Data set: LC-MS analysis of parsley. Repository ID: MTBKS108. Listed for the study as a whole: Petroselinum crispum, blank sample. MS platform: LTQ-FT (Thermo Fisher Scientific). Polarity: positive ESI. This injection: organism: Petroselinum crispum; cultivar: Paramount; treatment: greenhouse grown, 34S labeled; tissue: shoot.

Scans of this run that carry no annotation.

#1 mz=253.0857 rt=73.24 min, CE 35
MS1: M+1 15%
128.9392 62
150.9697 999
152.0525 44
197.1749 55
225.1362 108
237.9816 159

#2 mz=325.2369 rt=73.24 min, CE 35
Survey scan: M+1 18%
135.0816 55
149.0465 43
205.2015 62
215.2535 442
233.1610 999
251.2645 89
268.1524 326
269.1725 138
307.1615 509

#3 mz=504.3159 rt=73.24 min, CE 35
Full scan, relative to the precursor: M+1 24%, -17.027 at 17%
253.2077 86
282.2821 103
301.2682 224
311.3553 54
325.1910 137
326.1733 305
405.4540 57
443.1198 51
470.2145 999
487.3330 619

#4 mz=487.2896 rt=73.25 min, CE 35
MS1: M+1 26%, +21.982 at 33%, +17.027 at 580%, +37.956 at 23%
271.0764 106
319.2614 130
355.3036 99
395.4010 562
431.1730 168
433.2180 279
441.1630 323
443.6557 101
469.4002 999
478.3514 93

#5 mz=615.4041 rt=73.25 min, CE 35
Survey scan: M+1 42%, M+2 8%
221.1569 97
287.2213 54
363.2985 46
389.2716 83
505.5389 79
509.3653 57
523.4179 999
557.4115 90
579.5110 107
597.4326 731

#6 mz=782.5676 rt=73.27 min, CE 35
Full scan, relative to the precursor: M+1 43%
361.3137 73
370.9764 66
407.4692 72
443.3245 57
502.4227 999
520.3065 559
538.7250 81
599.6391 72
763.1247 141
764.5762 147

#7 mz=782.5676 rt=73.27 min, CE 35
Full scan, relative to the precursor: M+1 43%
349.3336 135
403.2818 243
502.3845 999
503.3970 394
520.3224 907
521.4448 186
599.6468 171
600.4536 166
695.2908 129
697.2560 97

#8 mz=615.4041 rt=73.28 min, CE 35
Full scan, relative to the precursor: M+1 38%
221.1926 114
287.1769 60
389.3876 73
429.2393 62
505.4708 110
509.3448 71
523.3450 999
557.4038 72
579.5414 102
597.4272 762

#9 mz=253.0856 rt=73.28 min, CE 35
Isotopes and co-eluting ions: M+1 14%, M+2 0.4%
128.8606 23
150.9735 195
152.0473 45
197.1161 9
225.1355 19
226.1327 9
238.1442 26
239.1691 18
253.0837 999

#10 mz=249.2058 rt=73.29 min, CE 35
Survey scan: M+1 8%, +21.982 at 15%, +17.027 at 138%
114.9236 348
116.8767 63
173.0152 999
177.0652 66
189.0154 76
203.0695 61
207.1112 55
221.1469 57
231.1606 378
234.0908 127

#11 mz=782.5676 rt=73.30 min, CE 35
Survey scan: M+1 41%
443.2238 114
453.3165 94
502.4824 999
520.4686 708
620.6797 155
712.8730 79
737.2161 84
746.1860 74
749.4520 62
760.9820 63

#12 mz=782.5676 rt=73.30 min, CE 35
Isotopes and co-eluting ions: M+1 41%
271.0661 94
433.3231 65
502.4470 999
503.3933 276
520.2933 632
521.3785 290
535.1604 120
555.7322 118
598.0582 71
599.4175 96

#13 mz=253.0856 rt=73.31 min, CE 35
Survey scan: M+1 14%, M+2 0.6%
129.0110 17
130.0214 9
150.9990 195
152.0383 53
225.1395 18
226.2068 11
238.1105 22
239.0933 18
253.0822 999

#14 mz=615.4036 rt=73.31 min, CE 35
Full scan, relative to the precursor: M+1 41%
221.1338 148
287.0969 49
389.3348 63
505.4398 100
509.4562 81
523.3516 999
541.4720 49
557.3725 67
579.5137 83
597.4248 639

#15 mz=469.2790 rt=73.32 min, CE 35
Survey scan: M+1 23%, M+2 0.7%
215.1736 124
216.1425 223
234.2868 142
258.1015 92
308.2585 999
324.3613 113
342.2619 137
416.3647 470
434.2980 308
452.3611 428

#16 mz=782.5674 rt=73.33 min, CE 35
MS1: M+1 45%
379.0223 43
446.1657 48
502.4322 999
520.4527 510
541.7597 102
557.2081 41
598.5820 47
599.4547 112
620.5116 84
764.5828 49

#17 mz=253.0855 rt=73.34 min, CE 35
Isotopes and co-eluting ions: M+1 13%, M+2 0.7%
128.9885 89
150.9601 999
152.0346 262
197.1004 41
225.0733 97
226.0290 58
238.0310 116
239.0780 92

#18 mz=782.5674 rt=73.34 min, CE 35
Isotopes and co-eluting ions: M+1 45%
403.2922 180
502.3699 999
503.4229 311
520.3110 757
570.7005 55
578.1754 55
599.2484 52
603.6497 56
697.4893 77
723.4393 53

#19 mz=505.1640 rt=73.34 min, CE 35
234.1022 107
253.1301 908
301.1650 413
325.1694 419
326.1241 269
362.1431 92
469.2246 733
470.2754 999
486.7191 925
487.4806 370

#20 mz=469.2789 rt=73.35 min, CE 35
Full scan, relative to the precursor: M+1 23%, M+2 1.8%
215.1222 141
216.1744 343
233.2870 105
307.2558 271
308.2828 999
324.2814 160
342.1933 167
416.3777 304
434.3387 275
452.2993 528

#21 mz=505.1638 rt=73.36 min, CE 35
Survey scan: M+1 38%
253.1506 999
254.7321 149
301.0197 132
307.1564 189
308.3770 130
325.2933 166
326.2981 275
470.3735 877
486.6735 262
487.5056 350

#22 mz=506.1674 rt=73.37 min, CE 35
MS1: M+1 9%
263.1386 999
263.7675 185
289.0603 64
307.3046 85
425.4161 83
488.5297 41

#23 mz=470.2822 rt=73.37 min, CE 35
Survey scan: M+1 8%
215.2566 140
216.1638 256
234.2491 134
307.2480 407
308.2949 999
324.3640 133
342.3441 106
416.3065 402
434.2815 293
452.2396 526

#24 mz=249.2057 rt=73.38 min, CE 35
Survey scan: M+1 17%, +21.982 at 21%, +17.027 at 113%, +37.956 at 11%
161.2023 135
173.0735 999
174.8425 200
184.9215 248
193.0415 133
207.8040 159
221.2247 255
222.0650 124
231.0335 509
234.0446 342

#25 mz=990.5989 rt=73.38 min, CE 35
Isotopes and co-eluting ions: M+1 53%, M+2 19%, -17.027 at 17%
614.2725 343
657.6442 206
707.3969 709
721.0504 227
746.0452 355
810.1367 494
828.2603 999
836.5491 418
866.0414 367
936.5491 212

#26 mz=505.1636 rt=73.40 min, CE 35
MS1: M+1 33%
172.9539 82
253.0875 999
261.2531 75
301.0540 194
326.3468 232
341.2987 82
419.4486 99
470.2472 521
486.1070 74
487.2478 399

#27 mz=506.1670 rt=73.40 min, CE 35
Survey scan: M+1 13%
253.1530 65
254.2807 67
263.1087 999
263.7724 117
307.2112 91
425.3357 67
487.4578 91
488.3812 71

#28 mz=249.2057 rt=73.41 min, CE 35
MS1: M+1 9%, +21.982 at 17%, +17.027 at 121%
115.0839 148
117.0373 165
173.0514 999
174.9604 100
231.1740 92

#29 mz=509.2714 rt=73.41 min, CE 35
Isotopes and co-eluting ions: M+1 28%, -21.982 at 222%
185.1997 235
203.1205 999
228.2772 59
259.1690 896
309.2864 62
347.2943 675
401.2473 146
453.1522 172
463.2477 89
491.1119 391

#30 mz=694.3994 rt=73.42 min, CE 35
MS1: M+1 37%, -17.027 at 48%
261.2542 214
335.3473 273
353.3328 999
497.2512 328
515.1144 203
552.1909 157
595.6109 168
674.3376 187
675.7005 214
676.5467 278
